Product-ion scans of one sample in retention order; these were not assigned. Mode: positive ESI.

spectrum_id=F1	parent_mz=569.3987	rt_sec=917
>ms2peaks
313.1554(100.0)
255.1492(40.6)
271.1177(28.5)
314.1500(15.7)
312.3232(15.2)
256.1346(7.1)
300.2670(3.2)
567.4559(2.8)
213.1142(2.6)
550.3514(2.6)
311.2155(2.5)
327.2195(1.8)
301.2419(1.6)
550.5619(1.6)
272.0879(1.6)
216.9908(1.5)
257.1132(1.4)
552.3103(1.2)
428.4220(1.2)
535.4393(1.2)
548.3972(1.1)
551.2593(1.1)
//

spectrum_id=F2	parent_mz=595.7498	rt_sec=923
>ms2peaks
313.1528(100.0)
255.1260(34.5)
271.1293(25.1)
314.1748(18.3)
213.0790(2.9)
273.2100(2.6)
256.1153(2.3)
272.0727(1.9)
311.1722(1.2)
577.3469(1.1)
//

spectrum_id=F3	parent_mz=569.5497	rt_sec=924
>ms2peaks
313.1242(100.0)
255.1715(38.0)
271.1561(24.1)
312.2364(19.7)
314.1707(12.8)
371.1530(11.2)
550.4502(10.7)
256.1427(10.5)
213.0595(9.6)
535.3287(9.5)
514.2209(7.5)
552.2603(6.2)
263.0223(5.3)
284.9084(5.2)
453.4347(4.6)
300.2250(4.5)
367.2718(4.5)
521.8345(4.2)
524.1647(4.0)
502.6022(3.6)
309.2451(3.5)
494.2870(3.4)
//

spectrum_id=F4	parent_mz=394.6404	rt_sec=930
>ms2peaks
134.1126(100.0)
323.2038(39.1)
322.2474(24.7)
135.1071(13.1)
282.2165(6.5)
324.1762(4.8)
252.1369(2.8)
308.2115(2.5)
283.1719(2.0)
133.0846(1.8)
251.1238(1.3)
117.0862(1.2)
210.1270(1.1)
309.2610(1.0)
//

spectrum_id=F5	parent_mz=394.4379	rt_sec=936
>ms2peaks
268.1455(100.0)
269.1595(55.7)
134.0909(52.3)
267.1178(29.6)
323.2454(22.1)
322.1898(18.3)
335.2449(13.0)
135.0286(9.9)
251.1371(8.4)
211.0679(8.1)
199.0881(8.0)
270.1286(7.0)
282.1332(5.9)
337.2460(5.8)
283.1296(5.4)
336.2322(5.0)
309.2280(4.5)
173.0530(4.4)
292.2577(4.4)
376.2216(4.3)
227.0811(4.3)
156.9809(4.1)
//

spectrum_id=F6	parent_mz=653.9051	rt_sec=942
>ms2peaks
371.2097(100.0)
313.1794(40.2)
329.1461(21.1)
372.1692(16.7)
271.1134(9.9)
314.2303(6.2)
330.1593(3.5)
272.1028(1.5)
255.0932(1.4)
373.1942(1.2)
//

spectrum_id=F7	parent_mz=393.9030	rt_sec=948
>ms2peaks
134.1013(100.0)
268.1609(99.2)
323.2375(48.3)
322.2260(38.3)
269.1636(35.2)
337.2285(29.2)
267.1171(13.7)
199.0612(13.5)
135.1216(11.9)
251.1581(11.7)
173.0962(10.0)
309.1564(9.6)
187.1257(8.7)
213.1370(8.5)
211.0494(7.6)
133.1525(7.6)
335.2137(7.3)
336.1763(5.6)
324.1316(5.5)
225.1273(5.1)
265.1352(4.7)
227.0899(4.3)
//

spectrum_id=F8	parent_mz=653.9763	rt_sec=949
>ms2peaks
371.2076(100.0)
313.1454(38.4)
329.1886(17.7)
372.2176(17.0)
271.1258(11.5)
314.1852(9.4)
331.1479(4.2)
373.1949(3.3)
272.1517(2.0)
317.2751(2.0)
330.0599(1.4)
315.1918(1.3)
512.7719(1.1)
//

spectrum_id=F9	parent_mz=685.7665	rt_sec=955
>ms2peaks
429.2738(100.0)
371.1744(36.1)
430.1946(17.8)
387.1760(13.0)
603.7527(10.7)
329.1500(9.9)
388.0984(7.6)
663.0876(6.3)
683.2122(6.0)
662.7151(6.0)
362.8036(5.7)
550.8347(5.6)
373.2094(5.0)
640.3900(4.5)
623.3707(4.4)
582.1471(4.3)
442.2093(4.2)
372.1724(4.1)
323.2405(3.7)
341.1781(3.6)
626.9283(3.4)
309.1154(3.0)
//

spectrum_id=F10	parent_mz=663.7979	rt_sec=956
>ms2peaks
607.3262(100.0)
551.3237(86.9)
552.2821(32.6)
608.3103(28.4)
495.2780(20.8)
496.2459(12.4)
553.2978(6.6)
497.2360(4.4)
609.2776(3.4)
297.2695(1.3)
607.8935(1.2)
//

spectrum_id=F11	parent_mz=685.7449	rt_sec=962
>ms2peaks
429.2692(100.0)
371.2133(35.0)
387.1747(19.7)
430.2292(15.8)
329.1680(9.7)
372.2962(4.2)
330.2114(3.8)
388.1453(2.0)
431.2265(1.5)
353.1782(1.5)
569.4593(1.4)
649.3343(1.3)
659.3035(1.2)
651.4548(1.1)
389.1516(1.0)
202.0841(1.0)
//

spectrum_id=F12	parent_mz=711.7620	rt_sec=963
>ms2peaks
429.2470(100.0)
371.2752(38.3)
387.2069(22.6)
430.2383(18.4)
329.1891(13.2)
372.2237(7.0)
388.2596(3.8)
330.1952(3.3)
431.2465(2.8)
664.3979(2.7)
313.1822(2.2)
389.2368(2.1)
213.1702(1.4)
427.2164(1.2)
596.3461(1.2)
255.1671(1.0)
//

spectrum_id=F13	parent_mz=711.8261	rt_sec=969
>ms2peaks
429.2670(100.0)
371.2253(38.2)
387.2372(19.6)
430.2472(16.8)
329.1480(10.9)
388.2152(5.2)
372.2596(4.5)
330.2060(3.9)
431.2008(2.0)
313.1716(1.7)
664.4329(1.5)
213.1208(1.1)
//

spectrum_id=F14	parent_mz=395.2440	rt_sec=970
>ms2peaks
269.1656(100.0)
134.1018(19.5)
377.2442(16.0)
270.1465(15.2)
271.1803(11.7)
325.1866(11.6)
268.1567(10.9)
323.2863(10.4)
241.1105(10.4)
282.2018(9.1)
251.1812(8.2)
337.2654(7.2)
203.1289(6.4)
378.2821(6.0)
177.1186(5.7)
253.2382(5.7)
283.1730(5.5)
322.2909(5.4)
173.0964(5.3)
243.1575(5.1)
267.2958(4.5)
338.3169(4.5)
//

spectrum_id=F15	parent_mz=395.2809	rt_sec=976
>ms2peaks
134.0915(100.0)
269.1420(81.8)
323.2036(52.8)
268.1371(43.6)
377.3313(21.8)
282.2514(18.4)
322.2396(17.6)
337.2139(13.7)
270.1622(12.6)
311.2200(11.9)
241.1615(11.3)
283.1237(11.2)
271.1699(10.9)
251.1656(10.8)
135.0519(10.5)
173.0841(10.4)
267.1464(10.3)
199.1094(9.9)
378.2485(9.1)
336.3207(8.8)
376.9952(8.7)
215.1518(8.3)
//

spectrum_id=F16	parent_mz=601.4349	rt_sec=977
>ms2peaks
599.4608(100.0)
349.1714(91.6)
429.2289(43.9)
415.2239(28.1)
533.2394(24.3)
459.3673(23.8)
318.1882(14.6)
582.2632(14.6)
583.2880(14.4)
371.2219(13.4)
430.1508(13.2)
538.4592(12.8)
509.3657(12.0)
387.1055(12.0)
503.3343(11.8)
472.2641(11.1)
545.3938(10.8)
336.1700(10.4)
282.2785(10.4)
557.3000(9.4)
320.3299(9.3)
353.2510(9.2)
//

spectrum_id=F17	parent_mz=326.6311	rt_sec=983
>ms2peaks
187.1821(100.0)
158.9058(32.2)
308.2566(31.7)
232.9271(31.6)
293.1265(28.9)
307.2352(25.4)
270.1616(20.3)
284.1154(17.4)
309.1166(17.1)
185.1387(16.6)
174.9852(16.2)
266.0219(15.8)
266.2142(14.0)
179.1156(13.8)
259.2407(13.1)
110.0845(9.5)
//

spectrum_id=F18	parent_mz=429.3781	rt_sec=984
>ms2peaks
261.0952(100.0)
412.2570(71.9)
311.2616(66.4)
383.3564(54.1)
409.3391(51.9)
165.0956(43.1)
411.2549(38.9)
309.2593(33.9)
342.3008(26.8)
393.2857(22.5)
301.1447(21.0)
226.9304(21.0)
205.0833(19.7)
345.2354(19.6)
361.7672(15.6)
161.2094(13.7)
362.8729(13.3)
290.1545(13.3)
321.1157(12.4)
373.1419(11.4)
381.1753(11.3)
362.0228(11.1)
//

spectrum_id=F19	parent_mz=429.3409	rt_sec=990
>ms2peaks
261.1302(100.0)
409.3065(83.1)
311.2679(73.7)
412.1858(56.7)
309.2328(55.8)
411.2513(55.6)
387.1484(47.9)
410.2764(46.2)
226.9154(34.1)
412.3681(32.1)
353.0846(30.1)
301.1575(29.7)
409.9604(24.0)
259.7518(22.1)
371.1701(21.2)
359.3114(19.9)
325.2072(19.6)
174.9065(18.3)
361.7380(16.4)
283.2094(16.4)
324.2664(16.4)
318.3345(16.1)
//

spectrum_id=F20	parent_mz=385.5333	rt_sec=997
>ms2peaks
367.3318(100.0)
368.3225(26.1)
241.1490(17.0)
255.1739(14.6)
109.0629(12.4)
201.0833(8.5)
163.1398(7.2)
213.1405(7.0)
159.1216(6.4)
187.1421(6.0)
283.2303(5.9)
185.1380(5.7)
219.1219(5.6)
256.0960(5.5)
173.1282(5.5)
227.1347(5.4)
177.1250(5.1)
259.1924(4.6)
243.1669(4.5)
149.1122(4.2)
231.1406(4.1)
311.1905(4.0)
//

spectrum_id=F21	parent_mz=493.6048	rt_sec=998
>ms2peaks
381.2546(100.0)
382.2102(27.1)
475.4435(14.6)
269.0837(13.0)
261.1511(4.1)
476.4166(3.6)
279.2152(3.5)
243.1623(3.0)
383.2811(1.8)
280.1929(1.5)
452.1671(1.2)
475.0235(1.1)
270.1016(1.0)
//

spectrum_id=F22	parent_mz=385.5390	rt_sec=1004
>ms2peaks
367.3282(100.0)
368.3259(21.9)
255.1688(16.1)
227.1616(14.1)
241.2132(10.4)
213.1118(8.9)
187.0527(8.5)
297.2556(8.1)
109.1029(7.9)
201.1073(7.7)
159.0748(7.2)
311.2051(7.2)
119.0944(7.0)
231.1573(7.0)
217.0730(6.9)
215.1288(6.7)
269.2196(6.7)
259.1461(6.1)
219.1290(5.9)
189.0468(5.5)
271.2928(5.0)
229.0818(5.0)
//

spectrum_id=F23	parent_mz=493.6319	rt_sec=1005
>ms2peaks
381.2553(100.0)
475.3594(32.4)
452.2535(25.5)
382.2601(24.1)
261.2189(15.8)
269.1128(15.4)
243.1530(10.3)
279.1519(10.2)
476.4424(9.4)
453.1803(7.8)
477.3459(7.7)
474.8065(6.0)
449.1991(5.9)
450.4317(5.2)
235.0338(4.5)
270.1367(4.4)
279.2972(4.2)
313.2406(3.9)
491.3838(3.6)
447.0890(3.2)
336.9307(3.2)
484.5873(3.1)
//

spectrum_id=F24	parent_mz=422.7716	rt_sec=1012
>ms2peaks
336.2778(100.0)
337.2617(37.0)
134.0783(30.8)
148.1223(9.8)
350.2802(9.1)
322.2239(8.1)
296.2116(7.5)
338.2598(5.9)
351.2290(4.6)
195.1027(3.9)
323.2505(3.0)
377.2057(2.9)
135.0719(2.3)
297.1905(1.9)
239.1324(1.8)
120.0846(1.7)
162.0224(1.5)
378.3391(1.4)
364.3119(1.4)
295.1801(1.4)
384.2370(1.3)
365.2963(1.3)
//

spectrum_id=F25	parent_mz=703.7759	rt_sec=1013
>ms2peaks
569.4312(100.0)
701.5114(68.6)
686.4158(56.6)
609.9281(53.5)
341.2208(42.2)
665.8348(32.3)
685.4681(31.9)
667.4600(31.6)
573.5428(29.0)
690.8970(28.3)
577.2548(28.1)
429.3286(27.1)
684.3868(26.6)
475.3230(26.3)
453.1788(26.0)
657.3404(26.0)
313.2043(25.8)
666.8344(25.2)
681.5530(25.2)
419.1319(25.0)
674.0531(23.4)
686.8693(23.3)
//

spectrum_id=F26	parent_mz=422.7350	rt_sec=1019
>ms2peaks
336.2381(100.0)
337.2398(31.0)
134.0848(13.6)
350.3017(13.0)
148.0780(11.2)
322.2429(7.2)
338.2560(5.7)
351.2521(3.9)
364.2685(3.1)
195.0178(2.8)
120.1240(2.8)
296.1950(1.9)
384.1106(1.7)
135.0645(1.6)
323.2634(1.6)
162.1980(1.5)
308.1781(1.3)
377.0825(1.3)
239.0537(1.3)
196.0666(1.3)
250.9676(1.0)
149.0941(1.0)
//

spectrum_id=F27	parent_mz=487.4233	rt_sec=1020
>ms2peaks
305.1219(100.0)
371.2010(28.8)
337.1107(23.7)
485.4083(22.9)
437.3680(22.6)
413.1070(22.5)
471.2731(21.9)
469.3093(20.5)
468.4139(18.9)
415.1996(18.0)
317.1878(15.6)
456.3969(14.0)
430.2435(13.8)
175.0465(13.3)
203.1058(13.3)
444.3337(13.2)
331.0694(12.9)
328.0533(12.8)
395.1394(12.1)
389.2302(11.9)
345.1617(11.6)
315.1401(11.6)
//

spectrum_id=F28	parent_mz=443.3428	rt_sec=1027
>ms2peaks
261.1381(100.0)
306.8027(68.7)
308.7961(17.6)
226.8786(17.2)
311.2707(13.5)
328.0606(12.5)
234.9891(12.2)
425.2692(11.7)
424.3472(10.6)
374.3227(10.4)
315.2133(10.1)
383.2653(8.9)
406.1569(8.2)
381.1572(7.9)
307.7153(7.5)
174.9302(7.3)
423.2515(7.3)
427.3013(7.0)
398.2968(6.9)
399.1788(6.7)
403.0844(6.6)
229.1494(6.4)
//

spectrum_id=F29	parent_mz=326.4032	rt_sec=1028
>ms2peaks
186.1712(100.0)
269.1427(7.2)
158.9579(3.8)
306.2137(3.7)
282.3248(3.5)
174.9562(3.1)
284.1882(2.8)
184.1327(2.5)
254.1345(2.1)
213.2406(2.0)
307.1258(1.9)
265.1585(1.9)
188.9203(1.8)
295.0874(1.8)
303.0010(1.8)
210.1420(1.7)
100.0314(1.7)
243.1219(1.7)
221.1268(1.5)
222.7855(1.3)
233.0037(1.3)
308.1803(1.3)
//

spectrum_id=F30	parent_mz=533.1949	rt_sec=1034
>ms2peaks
531.3604(100.0)
195.0371(63.0)
251.0970(26.5)
339.2532(18.9)
349.0912(15.7)
514.4622(13.7)
516.3580(9.4)
361.2052(8.5)
359.2255(5.6)
463.7773(4.8)
299.2095(4.6)
464.4237(4.4)
350.2001(4.3)
393.7405(3.6)
515.3734(3.6)
523.8361(3.3)
362.9804(3.2)
487.3082(3.2)
169.0843(3.1)
485.2237(3.1)
314.3031(3.0)
518.4283(3.0)
//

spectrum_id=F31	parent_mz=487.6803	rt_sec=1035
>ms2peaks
305.0947(100.0)
471.3141(20.8)
437.3383(18.3)
352.8279(16.7)
469.3340(16.4)
189.0829(11.2)
306.1722(11.1)
447.3438(10.3)
429.0921(8.9)
433.3368(8.7)
443.3524(8.5)
202.9810(8.5)
339.1255(8.2)
315.2603(8.2)
337.1778(8.2)
331.1470(8.0)
177.1629(8.0)
473.2405(7.9)
359.0856(7.7)
451.4670(7.7)
255.1337(7.5)
297.2207(7.1)
//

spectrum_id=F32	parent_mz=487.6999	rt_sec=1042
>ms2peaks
305.1370(100.0)
443.2429(26.1)
471.2571(21.8)
415.1672(17.6)
414.1486(17.4)
468.3330(17.3)
441.2057(17.2)
413.1920(16.9)
453.1697(16.3)
259.1307(16.1)
369.1756(15.9)
470.2954(15.4)
469.2642(14.6)
189.1363(14.0)
216.9831(13.4)
346.8102(12.9)
337.1011(12.3)
333.2031(12.0)
348.2718(11.5)
442.3025(11.0)
437.4377(10.9)
287.1793(10.7)
//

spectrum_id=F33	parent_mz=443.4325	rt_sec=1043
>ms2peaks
261.1246(100.0)
306.7933(54.7)
308.7939(23.7)
226.8646(14.3)
374.7744(12.5)
307.7838(12.0)
301.2530(11.1)
426.2916(9.8)
318.1021(9.3)
261.9450(9.3)
303.2278(9.2)
399.1986(8.9)
397.0804(8.9)
330.1104(8.0)
405.4313(7.2)
274.2073(6.8)
423.4883(6.5)
441.3639(6.2)
372.2759(6.2)
373.1725(6.2)
315.1399(5.7)
332.2007(5.7)
//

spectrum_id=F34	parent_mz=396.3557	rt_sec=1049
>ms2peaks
340.3621(100.0)
130.1712(62.3)
341.3834(20.2)
284.3462(9.1)
394.3267(6.7)
134.1020(6.2)
323.2419(5.2)
269.1445(4.5)
377.2621(4.4)
131.1666(4.1)
376.9527(3.9)
285.2727(3.4)
200.1359(3.0)
311.1479(2.4)
327.0120(2.2)
322.2641(2.1)
308.1470(2.0)
339.9704(1.9)
342.2787(1.8)
268.1292(1.6)
348.2352(1.5)
125.0843(1.4)
//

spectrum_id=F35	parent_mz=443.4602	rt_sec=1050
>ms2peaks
261.0674(100.0)
306.7798(78.0)
226.8397(38.5)
308.7769(31.8)
344.2008(21.4)
397.1715(18.4)
425.0899(17.9)
423.3225(15.7)
300.0858(14.3)
343.2412(12.5)
381.1276(11.4)
374.0553(9.2)
337.1728(8.8)
295.1126(8.7)
399.1683(8.6)
262.0657(8.4)
374.7521(8.3)
376.7235(8.1)
207.0947(8.1)
307.8405(7.8)
427.1956(7.4)
324.9282(7.3)
//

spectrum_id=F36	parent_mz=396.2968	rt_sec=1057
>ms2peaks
340.3936(100.0)
134.1074(71.5)
130.1706(45.8)
323.2574(45.8)
394.3344(43.6)
341.3284(37.3)
377.1655(26.3)
282.1486(24.3)
376.8693(20.2)
142.8942(17.1)
348.2229(16.5)
322.2510(13.9)
326.7996(13.2)
327.1791(11.6)
269.1909(9.0)
259.8794(8.3)
311.1839(8.1)
350.1809(7.9)
377.3733(7.8)
255.1741(7.7)
310.9540(7.6)
226.8743(7.5)
//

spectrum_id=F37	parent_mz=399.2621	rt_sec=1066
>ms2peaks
327.2415(100.0)
329.2119(78.9)
296.2664(59.1)
313.3045(51.0)
377.1427(50.5)
369.7781(48.3)
353.1913(46.0)
394.9909(43.8)
217.0626(39.5)
371.6884(38.4)
256.2377(35.8)
308.1163(35.3)
328.1969(32.5)
380.4594(30.9)
379.3549(28.6)
371.1737(28.3)
279.1155(28.1)
377.7729(27.6)
354.3490(27.2)
367.7344(26.7)
381.3425(25.8)
373.3341(25.8)
//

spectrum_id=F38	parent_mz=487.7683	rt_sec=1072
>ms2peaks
413.1833(100.0)
415.1788(87.2)
305.0954(69.3)
346.1841(41.8)
345.6989(38.8)
471.3434(36.3)
339.0817(36.2)
345.2194(33.9)
337.0874(32.6)
329.1842(28.3)
371.0967(25.3)
414.1564(24.0)
478.1578(21.7)
478.8734(21.5)
344.6631(21.1)
269.1786(20.8)
468.2997(20.5)
469.3905(20.3)
218.8794(19.4)
462.1928(18.8)
299.1616(18.7)
351.2263(18.3)
//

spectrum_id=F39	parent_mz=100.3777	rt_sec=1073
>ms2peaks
100.5734(100.0)
//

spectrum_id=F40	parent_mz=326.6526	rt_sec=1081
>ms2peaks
186.2236(100.0)
301.7716(19.9)
303.7397(10.8)
295.6867(10.0)
324.7794(9.7)
308.2425(7.5)
253.2422(7.1)
302.8305(7.0)
232.9161(7.0)
211.9113(6.7)
310.0538(6.7)
305.1331(6.6)
193.9485(6.5)
187.0598(5.9)
304.0952(5.7)
323.0606(5.6)
306.9880(4.8)
//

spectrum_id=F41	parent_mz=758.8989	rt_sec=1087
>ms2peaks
738.4514(100.0)
676.4222(71.9)
740.0850(70.4)
665.2999(65.3)
737.2432(52.2)
698.9962(48.3)
736.6337(44.1)
712.3077(43.7)
575.4277(42.2)
741.5554(41.1)
727.3068(39.7)
723.3550(38.5)
755.6656(38.4)
663.8707(37.5)
711.3643(37.3)
748.5643(37.2)
739.6463(36.2)
714.7748(35.7)
664.4747(32.6)
499.5846(32.4)
706.7410(32.2)
748.7672(31.9)
//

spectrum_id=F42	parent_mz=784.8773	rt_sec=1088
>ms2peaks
487.1189(100.0)
599.4721(90.6)
722.5418(87.3)
721.3534(81.0)
742.4725(79.8)
737.4530(75.5)
502.2817(70.8)
765.3008(70.7)
413.2102(66.4)
724.4940(64.7)
598.4778(60.0)
779.3690(57.0)
766.5216(55.7)
723.5223(55.2)
739.6390(54.9)
522.2878(54.8)
781.6282(52.8)
301.1929(48.8)
625.3246(47.4)
748.7407(45.8)
767.3300(45.0)
505.3089(44.8)
//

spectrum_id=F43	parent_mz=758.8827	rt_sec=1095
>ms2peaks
738.6310(100.0)
664.4207(72.8)
353.8656(60.7)
741.2661(58.6)
665.2225(57.0)
756.8888(56.7)
739.6710(49.2)
602.4412(43.1)
694.4009(41.6)
709.5980(41.3)
710.3648(40.8)
738.0394(39.2)
617.6196(38.6)
631.8054(37.7)
755.6032(37.6)
680.3378(37.1)
496.3896(37.0)
576.4698(36.8)
681.8676(35.4)
665.5085(35.2)
740.7227(35.2)
664.0573(34.0)
//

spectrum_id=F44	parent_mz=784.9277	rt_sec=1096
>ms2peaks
764.2181(100.0)
413.2299(89.6)
766.5170(81.7)
487.2088(79.7)
599.5422(76.5)
708.1158(74.3)
772.4600(72.9)
742.2917(66.9)
782.6069(65.8)
723.4831(58.8)
502.2620(56.4)
722.3912(55.0)
679.4236(52.3)
749.1616(51.0)
764.3608(49.8)
655.3981(47.8)
550.4907(47.3)
760.4737(47.0)
619.2721(44.3)
461.1895(41.5)
782.0411(40.8)
748.2724(40.2)
//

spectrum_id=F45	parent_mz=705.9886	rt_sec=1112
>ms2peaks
659.1589(100.0)
587.3856(68.5)
665.2979(66.3)
658.2418(63.7)
624.0388(60.9)
675.4188(60.4)
686.9951(53.8)
689.9319(49.4)
651.2720(49.2)
648.8040(48.5)
675.6249(47.6)
646.0656(47.3)
663.3837(46.7)
681.2746(46.1)
685.3976(45.6)
687.8051(42.8)
679.5414(42.3)
686.6257(42.2)
627.9880(41.3)
605.2209(39.0)
683.3338(38.5)
669.8790(38.2)
//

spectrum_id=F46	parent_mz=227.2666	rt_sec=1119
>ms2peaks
183.0276(100.0)
201.8834(27.2)
181.0233(13.2)
125.1014(12.4)
203.0912(9.2)
121.9924(8.9)
141.0231(8.9)
184.9710(7.8)
207.9847(7.7)
209.0563(7.6)
200.8655(7.4)
213.7720(6.3)
164.9591(6.1)
167.0838(4.1)
//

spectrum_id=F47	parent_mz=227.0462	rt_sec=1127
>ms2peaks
183.0277(100.0)
209.1094(19.3)
201.9249(10.6)
150.9882(6.7)
186.9328(6.4)
207.0804(6.4)
208.0727(5.7)
203.8663(5.6)
183.9496(5.3)
166.9332(4.2)
195.0862(3.9)
200.8389(3.8)
202.8650(3.8)
205.1507(3.5)
//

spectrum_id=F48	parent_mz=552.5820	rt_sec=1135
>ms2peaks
361.8697(100.0)
492.5366(17.0)
491.8907(15.6)
491.5646(14.9)
492.9571(14.2)
491.1357(13.9)
523.4631(12.2)
523.1706(12.1)
359.8728(12.0)
362.8690(11.3)
455.2431(10.9)
522.7415(10.1)
494.7446(9.3)
471.7136(7.7)
498.3349(7.3)
489.4260(7.2)
493.4243(6.9)
490.7060(6.8)
550.7601(6.7)
531.4014(6.6)
453.2974(6.4)
494.9323(6.1)
//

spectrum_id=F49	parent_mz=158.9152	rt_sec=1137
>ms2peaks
141.9236(100.0)
149.8952(91.8)
114.9944(83.2)
113.9750(20.4)
129.0093(18.3)
147.9913(17.6)
115.9896(10.7)
//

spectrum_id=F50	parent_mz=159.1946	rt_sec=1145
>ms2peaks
141.9176(100.0)
139.9240(48.2)
149.9060(32.6)
113.0192(21.0)
140.0919(19.9)
114.9782(15.7)
140.8572(13.8)
155.8355(5.9)
//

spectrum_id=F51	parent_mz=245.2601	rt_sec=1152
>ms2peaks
172.9584(100.0)
120.0553(83.1)
217.0668(82.2)
201.2263(30.7)
226.9741(14.5)
187.1156(14.2)
229.9908(13.7)
203.1779(12.4)
109.0845(11.9)
225.1481(11.4)
147.0751(11.0)
204.9130(9.7)
190.0529(9.3)
230.7717(8.3)
224.1001(7.3)
121.0624(6.9)
143.0842(6.1)
226.0842(4.5)
130.1459(4.2)
153.1138(4.0)
//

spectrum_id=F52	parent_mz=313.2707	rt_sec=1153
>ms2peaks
109.1439(100.0)
257.2772(92.5)
137.1803(77.8)
123.0674(76.7)
291.3555(46.0)
135.1378(40.8)
302.7896(37.0)
294.2418(34.4)
293.1901(34.2)
103.1189(32.2)
187.2108(31.7)
296.1962(29.7)
240.2750(29.1)
239.1449(23.6)
237.2239(22.9)
124.9656(20.6)
293.8296(19.1)
220.0807(18.6)
177.0844(17.2)
219.1778(16.0)
162.2094(14.3)
213.0224(12.5)
//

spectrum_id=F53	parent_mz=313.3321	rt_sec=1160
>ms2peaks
109.1479(100.0)
257.1788(88.2)
123.0920(74.5)
283.8372(67.6)
237.1435(57.2)
219.1413(52.6)
275.1837(38.7)
215.1156(33.4)
221.2060(33.0)
197.0532(32.3)
187.1783(32.0)
228.1965(31.2)
291.7955(30.1)
137.1704(29.0)
290.8016(28.3)
269.1469(28.3)
153.1469(26.6)
220.2184(26.0)
209.0542(25.4)
253.9324(24.1)
308.8027(22.5)
276.3341(21.5)
//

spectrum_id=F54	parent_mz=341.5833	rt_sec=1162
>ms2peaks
109.0493(100.0)
113.0843(99.3)
247.8169(83.0)
324.9905(80.0)
123.0927(74.2)
186.8121(72.8)
285.0857(68.0)
322.7432(62.3)
298.0550(62.0)
178.1783(54.9)
323.2564(54.0)
327.9960(42.6)
286.2382(42.3)
295.6779(42.0)
137.0918(39.9)
322.2726(35.2)
250.7406(34.8)
338.2337(33.8)
327.2718(33.6)
199.0529(31.1)
124.0391(30.6)
187.1827(29.7)
//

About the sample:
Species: Fungi
MS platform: amaZon X
Preparation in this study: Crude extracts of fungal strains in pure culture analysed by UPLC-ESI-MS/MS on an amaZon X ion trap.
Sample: method: UPLC-ESI-MS/MS, amaZon X; setting: root endosphere isolate; material: crude extract of pure fungal culture
Data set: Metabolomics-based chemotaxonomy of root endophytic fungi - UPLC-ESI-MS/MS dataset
